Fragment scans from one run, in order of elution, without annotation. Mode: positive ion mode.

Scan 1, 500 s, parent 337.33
LARGE (30-100%): 277.1545,305.1319,319.2988. MEDIUM (10-30%): 263.1765,287.2200,291.1981,293.2584,301.2679,309.3305. SMALL (0-10%): 177.2215,197.2150,209.1751,218.2783,219.2133,221.1956,223.1979,231.2594,236.0900,237.2470,239.2542,245.2075,247.2803,249.2307,254.7606,261.2661,262.2689,273.2460,278.2133,279.2653,292.2269,294.3238,306.1902,307.2828,310.2800,320.2803,327.6687.

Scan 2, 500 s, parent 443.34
LARGE (30-100%): 399.2591,411.2224,425.2587. MEDIUM (10-30%): 369.2268,381.3204,383.2358,407.2403,426.4194. SMALL (0-10%): 283.1959,289.2525,295.2658,297.3393,309.3748,311.3254,315.3383,317.3249,327.2280,339.3027,341.3081,353.1972,355.3408,363.3574,365.2502,367.1776,370.2349,379.1955,384.3645,385.3221,393.2786,397.2295,400.4053,405.2593,412.2814,413.3115,415.2189,434.1507.

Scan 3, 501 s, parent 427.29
LARGE (30-100%): 395.2845,409.2203. MEDIUM (10-30%): 353.2465,367.2867,383.2973,391.2430,410.2511. SMALL (0-10%): 283.1454,295.2043,297.2971,299.2904,309.2960,311.2638,321.2072,323.3124,325.3489,337.3445,339.2157,348.0755,349.1675,351.3707,354.2923,355.2547,363.2555,365.3434,368.2805,369.2839,377.2828,381.3278,382.3721,389.1902,396.3354,397.3644,399.2126,411.3044,417.9739.

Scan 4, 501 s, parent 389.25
LARGE (30-100%): 329.2303,345.2129,357.2820,371.2243. MEDIUM (10-30%): 327.3461,331.2991,353.2852,361.2404. SMALL (0-10%): 227.0594,235.2439,258.2248,261.2587,271.2877,273.2641,285.3083,287.3055,297.2388,299.1654,300.1962,301.2320,303.2733,311.1956,313.3365,315.2984,316.3103,317.2428,325.2727,332.3779,339.2840,343.2455,344.2548,347.2742,358.2928,359.2889,372.2870,374.4083.

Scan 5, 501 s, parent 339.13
LARGE (30-100%): 307.2567,320.2440,321.2560. MEDIUM (10-30%): 219.1420,237.1689,251.2972,265.2138,278.7044,279.3445,281.2582,293.2494,295.2304,306.1419,311.1900,324.2244. SMALL (0-10%): 159.0460,184.9711,195.0777,223.2315,233.1420,235.2771,247.1797,263.2791,264.0918,267.3125,271.2115,274.0074,277.1411,284.6895,289.1625,290.1423,294.2727,297.1968,302.3695,303.3324,308.6691.

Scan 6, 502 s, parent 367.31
LARGE (30-100%): 307.1823,335.1390,349.2859. MEDIUM (10-30%): 233.2004,293.0620,305.2719,323.1667. SMALL (0-10%): 207.1820,221.2302,235.2763,239.2608,249.0618,251.2164,253.2935,263.2414,265.2874,267.2027,275.0351,277.2803,279.3016,281.2550,289.2593,291.2801,295.1782,303.2494,308.2928,309.2171,317.3278,321.3311,322.3025,331.2415,337.3536,339.3423,350.3894,352.1946,358.9662.

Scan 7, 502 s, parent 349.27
LARGE (30-100%): 289.0959,305.2997,317.2331,321.2183,331.2717. MEDIUM (10-30%): 261.2592,275.2947,303.2988,332.3221. SMALL (0-10%): 202.1790,203.2285,207.0499,221.2415,237.1752,239.1395,243.3076,245.1821,260.1079,263.2246,269.2216,271.2447,273.2305,274.3018,277.2805,279.1743,285.2025,286.3020,287.2274,291.2732,299.2875,307.2082,308.1894,313.1931,318.1260,322.0632,328.8968.

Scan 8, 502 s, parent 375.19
LARGE (30-100%): 315.1744,331.3145,343.2159,357.2837. MEDIUM (10-30%): 287.2436,301.2830,329.1197,347.1342. SMALL (0-10%): 229.0365,242.1740,264.9923,267.2818,271.1067,273.1423,275.3068,283.2045,289.2624,295.2173,297.2591,299.1902,302.2838,303.2803,311.3464,313.2390,316.2080,317.2554,319.2293,325.2645,330.2415,332.3962,333.2235,337.3042,339.2151,344.0691,358.2691,360.1393.

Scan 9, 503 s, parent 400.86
LARGE (30-100%): 368.2288,369.2875,382.2483,383.2292. MEDIUM (10-30%): 341.2463,357.2697,365.2938. SMALL (0-10%): 242.1575,269.3026,273.1711,297.2240,299.2562,311.2783,312.3783,313.3303,322.3719,325.3380,326.2903,327.2283,337.2629,339.2999,340.3484,342.3656,343.3067,350.0842,351.2144,355.2022,356.2713,359.3316,363.1438,364.2038,371.3167,372.3815,373.3089,384.1902,385.1605.

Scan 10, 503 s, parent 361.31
LARGE (30-100%): 301.1440,329.1788,343.3418. MEDIUM (10-30%): 273.2225,287.1643,315.1983,317.3223,325.2213,330.0663,333.3462. SMALL (0-10%): 223.2331,227.1755,231.1834,242.9008,245.2083,247.1976,250.0929,257.0230,259.2398,263.1130,265.2015,269.0489,275.2133,283.0341,288.1684,293.2826,297.1919,299.3295,302.3229,303.0644,305.2381,311.1929,316.1738,319.2826,331.2668,344.1798.

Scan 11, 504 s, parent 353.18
LARGE (30-100%): 321.2293,335.2286. MEDIUM (10-30%): 279.2362,289.1088,292.7264,303.1565,307.2977,309.3234,322.2883,325.2296. SMALL (0-10%): 195.0895,201.0997,209.2029,219.2058,225.1310,233.1242,235.2157,237.0100,245.1774,251.1063,257.2082,265.2328,275.2302,277.1182,283.1842,285.0417,291.3612,297.2602,310.2872,311.3699,315.9868,317.2932,323.2625,324.1981,336.2809,338.8933.

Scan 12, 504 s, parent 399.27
LARGE (30-100%): 367.1803,381.2743. MEDIUM (10-30%): 325.1458,339.2262,355.2374,363.2632. SMALL (0-10%): 209.1024,213.1442,225.1706,226.2781,253.2072,281.2129,295.2585,299.2558,307.2878,309.2298,311.2600,313.2194,319.3568,321.2253,323.3322,335.1675,337.2396,338.3550,340.2620,341.2855,349.2305,353.2339,362.3734,368.2999,369.3242,371.2858,380.3485,382.3386,383.2495,390.2054.

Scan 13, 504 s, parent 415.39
LARGE (30-100%): 383.2179,397.2332. MEDIUM (10-30%): 355.2191,371.2636,379.3691,384.1984,398.2687. SMALL (0-10%): 269.0974,271.1916,281.2732,297.2454,301.1519,309.2607,313.1379,315.1608,327.1710,328.2171,329.3275,337.2508,339.3396,341.2633,342.1989,351.2601,353.1185,356.2466,365.1873,369.2765,370.4278,372.2575,377.1241,380.3564,385.3438,387.3340,388.4030,399.3580,406.4564.

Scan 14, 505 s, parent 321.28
LARGE (30-100%): 261.1822,275.2682,289.2009,293.1279,303.3231. MEDIUM (10-30%): 233.1624,245.0963,247.1468,248.2542,257.2236,263.1562,277.2929,290.3315,302.6920,304.3381,306.3004. SMALL (0-10%): 201.1438,203.2345,215.1728,217.1701,219.1456,229.1548,231.1984,235.0439,237.1633,249.0882,251.0756,262.1096,276.3275,279.2961,279.9937,285.2560,291.3297,298.8710,305.1109,307.2057.

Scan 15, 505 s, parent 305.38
LARGE (30-100%): 245.1740,246.1917,273.2109,274.2682,277.1399,287.1911,288.2140. MEDIUM (10-30%): 205.1628,217.2467,227.1224,231.0356,247.1493,260.2095,261.2450,262.3105,263.1012,269.1037,278.2545,290.1996. SMALL (0-10%): 148.1193,177.2117,189.1264,202.1167,203.2568,219.0838,221.2740,232.1693,233.2459,248.1553,249.2502,255.0649,256.1680,270.3076,275.1858,289.2570,295.9785.

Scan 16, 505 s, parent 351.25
LARGE (30-100%): 291.2658,319.1510,333.3213. MEDIUM (10-30%): 263.1159,275.2362,305.2087,307.2790,308.3094,323.2317. SMALL (0-10%): 160.9621,177.1837,179.2178,197.0776,203.0939,207.2249,223.1955,241.2947,247.2214,249.1685,264.1226,265.0829,273.0482,276.7703,283.2656,287.2908,289.2189,292.1411,293.1982,301.1339,309.1608,315.3003,320.1802,321.2524,324.3083,334.3830,336.2769.

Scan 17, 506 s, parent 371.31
LARGE (30-100%): 311.2813,339.2390,353.2682. MEDIUM (10-30%): 283.1962,309.3213,325.2646,327.2837,329.2652,335.3248,340.3430,343.3316,354.3240. SMALL (0-10%): 213.2591,227.1575,229.1908,235.0622,252.8711,255.2738,259.2748,279.0271,281.3537,293.2970,298.3180,299.3703,300.3268,307.1309,310.3658,313.3313,321.2422,326.2343,328.2386,333.2114,338.3566,344.3949,356.2652,357.3487.

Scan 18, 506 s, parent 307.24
LARGE (30-100%): 247.2155,275.1327,279.2527,289.1886,290.2058. MEDIUM (10-30%): 215.0805,219.2287,233.2266,248.2231,257.2222,261.2380,262.2286,263.1423,265.2932,276.2829,277.1886. SMALL (0-10%): 151.1853,163.1421,169.0652,173.1373,176.1344,181.0937,190.1822,207.0693,213.0833,221.2502,231.1831,237.1998,243.1102,244.2250,249.0373,250.2202,264.2472,271.2382,278.3420,293.1225.

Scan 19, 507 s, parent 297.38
LARGE (30-100%): 265.1262,279.1448. MEDIUM (10-30%): 223.1640,237.1358,239.1622,251.2960,253.1865,266.1836,269.1357,280.2587. SMALL (0-10%): 149.1222,167.0457,181.2319,192.1016,193.0235,195.1974,207.1211,209.1543,219.2166,221.0624,224.1902,225.1643,229.1253,233.0831,235.1272,238.1295,247.1401,250.0546,252.2401,254.1539,255.1031,261.0773,267.2183,270.2001,282.1962,288.2239.

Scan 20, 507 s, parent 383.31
LARGE (30-100%): 309.1258,323.2888,351.2231,365.1769. MEDIUM (10-30%): 291.1765,321.2610,337.3384,339.2948,347.2950,352.2948,353.2781,355.3596,366.2538. SMALL (0-10%): 225.2153,229.1305,251.1222,255.1136,268.9099,277.1804,279.3226,281.2426,293.1754,295.2690,296.2553,297.3105,307.2839,308.2551,319.3746,324.2443,325.2682,327.0644,329.1673,333.2919,341.0153,354.7573,368.3714.

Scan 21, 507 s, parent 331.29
LARGE (30-100%): 271.2880,299.1277,303.2954,313.1557. MEDIUM (10-30%): 225.1882,243.1290,245.2438,257.2391,269.1224,272.2974,273.2432,285.0953,287.2270,314.1133. SMALL (0-10%): 125.1584,163.1227,173.0320,174.1597,199.2399,203.1665,211.2174,215.2568,221.1851,239.2516,240.0887,251.0699,253.1603,255.2905,258.1884,267.2552,275.2706,289.2477,295.2040,315.2703,317.3187,322.7108.

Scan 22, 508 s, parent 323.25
LARGE (30-100%): 263.2112,291.2141,295.2796,305.3043. MEDIUM (10-30%): 235.1075,249.1956,259.1568,264.2238,266.7014,277.3013,279.2094,281.1936. SMALL (0-10%): 190.9161,199.1618,217.1961,226.2827,227.2278,231.1452,245.2490,251.2690,252.2750,255.2234,261.2268,265.2408,269.2523,273.2460,275.1373,280.0718,282.2281,287.0451,292.2437,292.9954,301.3068,306.2249,308.3070,314.0132.

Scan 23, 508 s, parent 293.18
LARGE (30-100%): 261.0693,275.1756. MEDIUM (10-30%): 219.2089,233.0840,247.0819,249.1676,262.2134,265.1105,276.1787. SMALL (0-10%): 162.1709,163.2135,165.1585,176.0020,180.1757,191.2104,197.1634,201.0039,205.1460,215.2480,217.0466,220.2366,223.1358,231.2321,234.2556,235.2036,237.2192,243.0688,248.1055,250.2738,251.2349,257.1649,258.2018,263.2438,274.2548,278.2715,279.0280.

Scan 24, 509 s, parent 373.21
LARGE (30-100%): 259.2819,313.3307,341.2565,345.1977,355.3356. MEDIUM (10-30%): 242.1303,327.2599,329.1552,337.3171,354.3396. SMALL (0-10%): 205.1451,207.1950,227.1896,239.2080,248.2146,253.1999,257.2319,269.0660,281.2246,284.3452,285.1936,286.1457,295.3076,297.3181,299.1852,301.1978,302.3270,305.2911,314.2179,315.3340,323.3059,326.1505,330.3347,331.2128,356.3150,358.4430.

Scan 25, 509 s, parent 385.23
LARGE (30-100%): 325.1542,353.2483,367.2408. MEDIUM (10-30%): 297.2045,311.2191,341.2894,349.1360,357.1905. SMALL (0-10%): 193.1943,231.1396,241.1453,266.8483,283.1713,285.1790,288.3453,293.2562,305.1787,307.2751,309.2432,310.0917,317.2386,321.3669,323.3349,324.3266,326.2976,327.2641,329.0390,335.2637,339.3640,340.3176,343.1564,355.0298,356.1106,358.3954,368.2257,368.9714.

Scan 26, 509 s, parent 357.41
LARGE (30-100%): 269.2581,297.2237,325.1901,329.2771,339.1840,340.1602. MEDIUM (10-30%): 149.1059,227.2128,251.2058,281.1847,283.2103,293.1174,311.3188,313.2529,315.3867,326.0775,342.2009. SMALL (0-10%): 128.0882,203.1086,211.1503,231.0775,241.1826,243.1208,244.2438,247.2316,253.2571,255.1477,268.1490,280.1794,284.3476,285.3260,293.9269,303.7182,321.1642,328.1887,348.8262.

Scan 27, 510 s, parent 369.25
LARGE (30-100%): 309.1945,337.2802,341.2542,351.1909. MEDIUM (10-30%): 281.3032,285.2429,295.2162,319.3279,323.1932,325.1711,352.2237. SMALL (0-10%): 175.0739,198.1484,242.2252,243.2607,253.1947,263.2413,265.2000,269.0910,279.1340,289.1950,290.9879,299.3613,307.3066,310.2209,311.1307,324.2568,326.1787,327.1786,333.1824,338.3174,339.2189,340.2557,342.2409,353.3093,354.2112.

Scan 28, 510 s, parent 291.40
LARGE (30-100%): 231.2812,259.1244,260.2276,273.1552,274.2227. MEDIUM (10-30%): 217.2390,232.2404,245.2831,246.3088,247.2526,249.2618,263.2709. SMALL (0-10%): 151.1763,165.1978,176.1722,185.1487,189.1544,203.2153,204.2051,213.2701,214.2399,215.2200,218.0949,219.1426,227.1280,229.1909,230.1836,234.2886,235.2359,250.2729,255.3006,256.2236,261.1696,262.2161,264.1786,277.1745.

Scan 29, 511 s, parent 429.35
LARGE (30-100%): 369.2528,397.2464,398.2596,411.2661,412.3819. MEDIUM (10-30%): 341.3388,355.3433,356.3337,367.3120,370.1843,379.2551,385.2826,386.4194,393.3741,401.3503. SMALL (0-10%): 275.3453,297.2019,325.1205,333.1707,337.1582,340.2758,342.2570,351.2308,353.3169,354.4355,357.3456,368.2651,383.4223,384.2525,387.3574,391.1944,392.6777,394.2245,399.2974,400.3964,420.4819.

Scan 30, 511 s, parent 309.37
LARGE (30-100%): 249.2354,277.1625,278.1649,291.2025,292.2180. MEDIUM (10-30%): 221.2449,235.1858,236.2640,265.2845,281.2618. SMALL (0-10%): 178.1717,179.1738,193.2060,195.2179,203.2113,205.2572,208.2625,209.2682,212.1868,217.1476,218.1459,219.2539,223.2266,231.2097,233.0220,237.2344,245.2138,250.2716,255.1509,259.0385,266.2375,267.1526,273.2109,274.2439,279.1761,280.1439.

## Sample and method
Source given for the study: uncultured eukaryote
Acquired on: LTQ XL
Preparation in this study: Seawater dissolved organic matter extracted on PPL resin, eluted with methanol; LTQ XL mass spectrometry.
Setting: pier seawater
Extract: PPL resin solid-phase extraction, methanol eluate
Material: marine dissolved organic matter from seawater
Method: LTQ XL
Dataset: SIO Pierwater Marine DOM extract by PPL Resin
